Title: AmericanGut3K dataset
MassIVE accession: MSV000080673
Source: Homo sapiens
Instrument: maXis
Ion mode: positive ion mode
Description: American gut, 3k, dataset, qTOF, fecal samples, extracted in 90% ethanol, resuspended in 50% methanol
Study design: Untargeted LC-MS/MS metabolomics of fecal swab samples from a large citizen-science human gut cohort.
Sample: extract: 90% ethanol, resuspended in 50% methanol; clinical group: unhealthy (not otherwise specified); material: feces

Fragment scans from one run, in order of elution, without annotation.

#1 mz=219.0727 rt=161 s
mz & Abund \\
114.970 & 46 \\
139.051 & 61 \\
146.041 & 98 \\
155.045 & 120 \\
159.049 & 35 \\
161.064 & 97 \\
168.055 & 336 \\
181.062 & 70 \\
190.067 & 326 \\
219.071 & 999 \\

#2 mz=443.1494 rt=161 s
mz & Abund \\
103.039 & 17 \\
131.068 & 17 \\
207.047 & 23 \\
215.140 & 19 \\
317.156 & 20 \\
385.145 & 276 \\
386.148 & 42 \\
423.138 & 25 \\
441.139 & 27 \\
443.149 & 999 \\

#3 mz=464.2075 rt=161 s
mz & Abund \\
89.060 & 78 \\
131.072 & 80 \\
208.103 & 78 \\
221.122 & 85 \\
266.936 & 82 \\
341.113 & 94 \\
342.091 & 85 \\
406.201 & 137 \\
449.197 & 149 \\
464.213 & 999 \\

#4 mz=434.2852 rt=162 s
mz & Abund \\
89.059 & 343 \\
133.086 & 410 \\
177.111 & 195 \\
221.137 & 76 \\
327.201 & 26 \\
371.227 & 35 \\
415.253 & 999 \\
416.257 & 244 \\
417.257 & 53 \\
432.279 & 333 \\

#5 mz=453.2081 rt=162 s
mz & Abund \\
150.129 & 17 \\
195.095 & 17 \\
196.112 & 23 \\
237.106 & 29 \\
314.095 & 17 \\
357.181 & 25 \\
366.140 & 28 \\
395.098 & 24 \\
451.214 & 556 \\
453.210 & 999 \\

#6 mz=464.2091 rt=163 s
mz & Abund \\
133.099 & 101 \\
205.109 & 78 \\
246.089 & 70 \\
252.974 & 87 \\
347.216 & 74 \\
416.256 & 95 \\
446.143 & 72 \\
455.216 & 72 \\
461.312 & 85 \\
464.207 & 999 \\

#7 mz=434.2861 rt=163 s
mz & Abund \\
89.059 & 315 \\
133.085 & 378 \\
177.112 & 204 \\
221.138 & 63 \\
327.200 & 29 \\
371.228 & 39 \\
415.254 & 999 \\
416.257 & 241 \\
417.260 & 59 \\
432.280 & 352 \\

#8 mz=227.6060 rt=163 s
mz & Abund \\
126.094 & 153 \\
139.050 & 187 \\
148.055 & 144 \\
161.064 & 478 \\
163.026 & 216 \\
183.078 & 806 \\
205.090 & 999 \\
207.054 & 818 \\
208.061 & 194 \\
226.096 & 262 \\

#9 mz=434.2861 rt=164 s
mz & Abund \\
89.059 & 287 \\
133.085 & 349 \\
134.089 & 30 \\
177.111 & 193 \\
221.137 & 64 \\
371.228 & 32 \\
415.253 & 999 \\
416.257 & 251 \\
417.259 & 57 \\
432.280 & 313 \\

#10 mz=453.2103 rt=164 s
mz & Abund \\
393.209 & 117 \\
394.212 & 29 \\
451.215 & 999 \\
453.212 & 113 \\

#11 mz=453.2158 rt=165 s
mz & Abund \\
393.209 & 120 \\
394.211 & 24 \\
451.215 & 999 \\
453.217 & 63 \\

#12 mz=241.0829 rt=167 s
mz & Abund \\
139.051 & 69 \\
146.042 & 160 \\
161.065 & 108 \\
168.054 & 197 \\
181.063 & 86 \\
183.078 & 85 \\
190.067 & 123 \\
203.074 & 92 \\
212.079 & 142 \\
241.083 & 999 \\

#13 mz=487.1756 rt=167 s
mz & Abund \\
87.042 & 36 \\
103.039 & 22 \\
207.042 & 28 \\
277.084 & 22 \\
291.062 & 24 \\
423.226 & 33 \\
429.172 & 445 \\
430.172 & 85 \\
467.173 & 61 \\
487.177 & 999 \\

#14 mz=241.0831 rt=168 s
mz & Abund \\
139.052 & 82 \\
146.042 & 96 \\
168.051 & 82 \\
181.063 & 161 \\
183.078 & 119 \\
190.069 & 148 \\
195.053 & 92 \\
212.076 & 124 \\
218.081 & 79 \\
241.084 & 999 \\

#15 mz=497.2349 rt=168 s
mz & Abund \\
248.040 & 33 \\
249.124 & 19 \\
290.089 & 21 \\
349.181 & 27 \\
355.095 & 27 \\
479.095 & 19 \\
494.227 & 26 \\
494.251 & 28 \\
495.239 & 443 \\
497.235 & 999 \\

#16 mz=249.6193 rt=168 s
mz & Abund \\
103.957 & 200 \\
161.066 & 733 \\
183.077 & 403 \\
189.045 & 300 \\
205.092 & 337 \\
207.055 & 785 \\
225.064 & 226 \\
227.101 & 999 \\
233.071 & 540 \\
234.070 & 270 \\

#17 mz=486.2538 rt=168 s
mz & Abund \\
87.043 & 37 \\
257.103 & 23 \\
429.171 & 75 \\
430.170 & 22 \\
483.155 & 20 \\
483.267 & 999 \\
484.271 & 196 \\
486.257 & 56 \\

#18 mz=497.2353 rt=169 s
mz & Abund \\
437.235 & 101 \\
438.238 & 26 \\
495.241 & 999 \\
497.236 & 200 \\

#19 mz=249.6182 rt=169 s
mz & Abund \\
89.058 & 191 \\
139.051 & 394 \\
145.016 & 221 \\
148.054 & 203 \\
161.065 & 620 \\
189.043 & 471 \\
205.089 & 382 \\
207.051 & 307 \\
227.104 & 999 \\
233.068 & 620 \\

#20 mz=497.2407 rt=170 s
mz & Abund \\
437.235 & 123 \\
438.237 & 24 \\
495.241 & 999 \\
497.241 & 73 \\

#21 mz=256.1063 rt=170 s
mz & Abund \\
146.041 & 93 \\
147.039 & 167 \\
183.078 & 208 \\
196.086 & 110 \\
203.078 & 102 \\
205.089 & 146 \\
207.053 & 101 \\
227.106 & 182 \\
251.082 & 92 \\
256.105 & 999 \\

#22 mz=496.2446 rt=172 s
mz & Abund \\
437.235 & 600 \\
438.239 & 115 \\
496.245 & 999 \\

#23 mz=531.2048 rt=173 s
mz & Abund \\
103.038 & 22 \\
147.068 & 22 \\
177.115 & 17 \\
473.197 & 405 \\
474.203 & 53 \\
511.185 & 40 \\
528.294 & 151 \\
529.205 & 31 \\
529.299 & 32 \\
531.202 & 999 \\

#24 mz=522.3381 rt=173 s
mz & Abund \\
89.059 & 339 \\
133.085 & 393 \\
177.111 & 235 \\
221.138 & 59 \\
265.164 & 40 \\
503.306 & 999 \\
504.309 & 236 \\
505.312 & 49 \\
520.333 & 960 \\
522.339 & 58 \\

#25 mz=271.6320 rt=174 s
mz & Abund \\
154.028 & 275 \\
163.026 & 291 \\
183.079 & 204 \\
189.044 & 305 \\
205.091 & 295 \\
207.053 & 541 \\
227.109 & 174 \\
233.066 & 215 \\
249.116 & 999 \\
251.077 & 419 \\

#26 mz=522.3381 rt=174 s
mz & Abund \\
89.059 & 322 \\
133.085 & 388 \\
177.111 & 213 \\
221.137 & 76 \\
265.164 & 41 \\
503.306 & 999 \\
504.310 & 225 \\
505.312 & 60 \\
520.333 & 939 \\
522.338 & 55 \\

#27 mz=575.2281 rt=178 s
mz & Abund \\
89.061 & 14 \\
517.224 & 250 \\
518.227 & 39 \\
531.259 & 12 \\
555.224 & 20 \\
571.322 & 19 \\
572.218 & 18 \\
572.322 & 185 \\
573.315 & 21 \\
575.228 & 999 \\

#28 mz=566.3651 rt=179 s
mz & Abund \\
89.059 & 404 \\
133.085 & 401 \\
134.088 & 32 \\
177.111 & 162 \\
221.138 & 51 \\
547.333 & 704 \\
548.336 & 167 \\
549.338 & 36 \\
564.359 & 999 \\
566.365 & 61 \\

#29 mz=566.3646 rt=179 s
mz & Abund \\
87.044 & 35 \\
89.059 & 354 \\
133.085 & 366 \\
177.111 & 156 \\
221.137 & 42 \\
547.332 & 653 \\
548.335 & 176 \\
549.338 & 41 \\
564.359 & 999 \\
566.364 & 65 \\

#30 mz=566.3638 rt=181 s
mz & Abund \\
87.043 & 45 \\
89.059 & 425 \\
133.086 & 370 \\
177.111 & 167 \\
221.137 & 46 \\
547.333 & 666 \\
548.334 & 158 \\
549.334 & 40 \\
564.359 & 999 \\
566.365 & 59 \\

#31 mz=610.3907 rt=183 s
mz & Abund \\
87.043 & 31 \\
89.059 & 275 \\
133.085 & 278 \\
177.112 & 114 \\
221.137 & 28 \\
591.359 & 436 \\
592.363 & 112 \\
593.365 & 30 \\
608.386 & 999 \\
610.391 & 60 \\

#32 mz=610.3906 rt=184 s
mz & Abund \\
87.043 & 30 \\
89.059 & 329 \\
133.085 & 306 \\
177.111 & 115 \\
221.138 & 39 \\
591.359 & 482 \\
592.360 & 137 \\
593.363 & 29 \\
608.385 & 999 \\
610.391 & 71 \\

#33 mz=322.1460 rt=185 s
mz & Abund \\
146.042 & 111 \\
159.047 & 125 \\
168.054 & 310 \\
171.135 & 160 \\
181.061 & 202 \\
183.078 & 140 \\
218.095 & 107 \\
233.067 & 172 \\
314.157 & 99 \\
322.145 & 999 \\

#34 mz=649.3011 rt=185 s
mz & Abund \\
103.041 & 35 \\
133.084 & 35 \\
205.109 & 25 \\
213.108 & 32 \\
243.120 & 27 \\
314.181 & 25 \\
591.349 & 61 \\
646.289 & 28 \\
647.312 & 42 \\
649.302 & 999 \\

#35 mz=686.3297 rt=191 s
mz & Abund \\
569.316 & 175 \\
570.317 & 33 \\
583.291 & 20 \\
627.321 & 569 \\
628.324 & 173 \\
629.323 & 38 \\
683.380 & 23 \\
686.329 & 999 \\

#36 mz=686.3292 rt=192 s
mz & Abund \\
569.314 & 190 \\
570.316 & 46 \\
627.319 & 683 \\
628.323 & 180 \\
629.323 & 43 \\
683.379 & 29 \\
686.329 & 999 \\

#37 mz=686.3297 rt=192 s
mz & Abund \\
569.314 & 158 \\
570.318 & 26 \\
627.320 & 527 \\
628.328 & 144 \\
629.327 & 43 \\
683.377 & 26 \\
686.328 & 999 \\

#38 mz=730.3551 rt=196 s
mz & Abund \\
103.036 & 16 \\
613.341 & 165 \\
614.346 & 28 \\
671.346 & 595 \\
672.345 & 143 \\
673.359 & 30 \\
726.400 & 30 \\
727.412 & 34 \\
730.356 & 999 \\

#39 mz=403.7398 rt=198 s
mz & Abund \\
89.059 & 999 \\
133.085 & 770 \\
144.076 & 246 \\
166.089 & 354 \\
177.110 & 504 \\
188.104 & 265 \\
221.139 & 226 \\
243.153 & 244 \\
384.233 & 253 \\
395.225 & 405 \\

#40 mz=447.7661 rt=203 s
mz & Abund \\
89.059 & 999 \\
133.085 & 978 \\
144.077 & 202 \\
166.089 & 231 \\
177.112 & 456 \\
188.103 & 224 \\
210.114 & 285 \\
221.139 & 386 \\
254.142 & 185 \\
439.254 & 456 \\

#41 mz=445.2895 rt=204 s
mz & Abund \\
89.060 & 999 \\
133.085 & 934 \\
144.076 & 265 \\
166.091 & 309 \\
177.111 & 527 \\
188.105 & 292 \\
428.264 & 461 \\
436.775 & 320 \\
439.251 & 405 \\
439.759 & 245 \\

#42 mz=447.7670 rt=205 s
mz & Abund \\
89.059 & 728 \\
103.037 & 192 \\
124.080 & 138 \\
133.085 & 999 \\
155.098 & 161 \\
166.091 & 274 \\
177.111 & 546 \\
210.116 & 143 \\
232.134 & 139 \\
439.254 & 232 \\

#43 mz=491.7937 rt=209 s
mz & Abund \\
89.059 & 852 \\
133.085 & 999 \\
166.091 & 204 \\
177.111 & 599 \\
188.101 & 249 \\
210.116 & 231 \\
221.140 & 239 \\
265.165 & 197 \\
483.278 & 495 \\
483.780 & 365 \\

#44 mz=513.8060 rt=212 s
mz & Abund \\
89.059 & 807 \\
133.085 & 999 \\
177.111 & 618 \\
188.103 & 414 \\
210.116 & 433 \\
232.129 & 361 \\
502.817 & 295 \\
505.291 & 575 \\
505.796 & 381 \\
513.800 & 324 \\

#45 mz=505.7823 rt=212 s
mz & Abund \\
87.042 & 145 \\
89.060 & 999 \\
103.037 & 746 \\
133.085 & 818 \\
134.090 & 170 \\
144.078 & 195 \\
166.092 & 244 \\
177.111 & 588 \\
188.103 & 303 \\
221.140 & 307 \\

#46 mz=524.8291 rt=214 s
mz & Abund \\
89.059 & 999 \\
133.086 & 842 \\
155.098 & 117 \\
166.088 & 127 \\
177.112 & 599 \\
188.103 & 156 \\
199.126 & 125 \\
221.139 & 303 \\
243.151 & 165 \\
523.274 & 335 \\

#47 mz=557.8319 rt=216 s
mz & Abund \\
89.059 & 803 \\
133.085 & 999 \\
166.090 & 297 \\
177.110 & 450 \\
188.102 & 239 \\
232.127 & 268 \\
546.842 & 361 \\
549.322 & 696 \\
549.822 & 412 \\
557.834 & 569 \\

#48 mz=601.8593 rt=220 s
mz & Abund \\
89.060 & 844 \\
133.086 & 895 \\
177.113 & 606 \\
590.862 & 378 \\
591.371 & 330 \\
593.344 & 579 \\
593.847 & 310 \\
599.383 & 283 \\
599.880 & 265 \\
601.857 & 999 \\

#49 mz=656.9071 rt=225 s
mz & Abund \\
89.059 & 999 \\
124.085 & 168 \\
133.085 & 771 \\
177.113 & 742 \\
188.105 & 153 \\
199.131 & 122 \\
221.139 & 335 \\
653.383 & 273 \\
655.355 & 552 \\
656.900 & 230 \\

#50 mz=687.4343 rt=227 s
mz & Abund \\
89.059 & 911 \\
102.067 & 243 \\
133.086 & 971 \\
177.110 & 333 \\
221.136 & 305 \\
678.925 & 427 \\
679.420 & 451 \\
681.394 & 357 \\
684.355 & 229 \\
687.432 & 999 \\

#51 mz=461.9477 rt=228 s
mz & Abund \\
80.054 & 155 \\
89.059 & 779 \\
102.068 & 302 \\
124.080 & 301 \\
133.085 & 999 \\
144.075 & 143 \\
155.098 & 387 \\
166.091 & 152 \\
177.111 & 562 \\
199.126 & 180 \\

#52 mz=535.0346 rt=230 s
mz & Abund \\
89.060 & 237 \\
133.087 & 176 \\
144.083 & 255 \\
183.951 & 351 \\
188.073 & 514 \\
293.957 & 305 \\
301.983 & 194 \\
302.987 & 718 \\
348.976 & 699 \\
535.037 & 999 \\

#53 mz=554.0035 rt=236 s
mz & Abund \\
80.053 & 171 \\
89.059 & 900 \\
102.068 & 522 \\
124.079 & 205 \\
133.085 & 844 \\
155.097 & 270 \\
177.112 & 999 \\
199.126 & 189 \\
215.128 & 571 \\
221.140 & 426 \\

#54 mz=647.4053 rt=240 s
mz & Abund \\
89.060 & 59 \\
133.087 & 90 \\
215.127 & 999 \\
216.131 & 107 \\
259.155 & 187 \\
303.180 & 103 \\
347.206 & 81 \\
611.368 & 73 \\
629.374 & 116 \\
647.407 & 239 \\

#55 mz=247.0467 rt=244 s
mz & Abund \\
124.088 & 91 \\
128.010 & 111 \\
134.095 & 58 \\
143.106 & 55 \\
153.093 & 72 \\
168.096 & 67 \\
189.237 & 67 \\
205.148 & 67 \\
229.152 & 58 \\
247.044 & 999 \\

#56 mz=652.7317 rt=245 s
mz & Abund \\
89.059 & 433 \\
133.086 & 999 \\
146.100 & 174 \\
177.113 & 716 \\
190.122 & 161 \\
199.125 & 335 \\
212.135 & 169 \\
221.135 & 169 \\
265.178 & 169 \\
650.042 & 143 \\

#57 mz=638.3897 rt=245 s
mz & Abund \\
87.042 & 192 \\
89.059 & 625 \\
124.079 & 195 \\
133.085 & 999 \\
155.100 & 416 \\
177.111 & 702 \\
188.101 & 232 \\
221.136 & 207 \\
243.151 & 161 \\
353.233 & 235 \\

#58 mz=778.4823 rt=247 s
mz & Abund \\
133.088 & 164 \\
205.102 & 67 \\
215.129 & 812 \\
216.128 & 97 \\
259.154 & 164 \\
303.181 & 107 \\
347.210 & 116 \\
744.466 & 92 \\
761.456 & 66 \\
778.483 & 999 \\

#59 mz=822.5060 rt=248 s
mz & Abund \\
89.058 & 128 \\
133.086 & 80 \\
172.105 & 65 \\
215.128 & 736 \\
259.151 & 116 \\
347.202 & 73 \\
702.018 & 65 \\
759.918 & 66 \\
805.472 & 68 \\
822.514 & 999 \\

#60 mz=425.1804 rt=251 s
mz & Abund \\
117.090 & 169 \\
163.111 & 89 \\
175.134 & 95 \\
181.122 & 64 \\
233.170 & 80 \\
305.138 & 105 \\
306.141 & 74 \\
365.155 & 208 \\
366.161 & 163 \\
425.175 & 999 \\
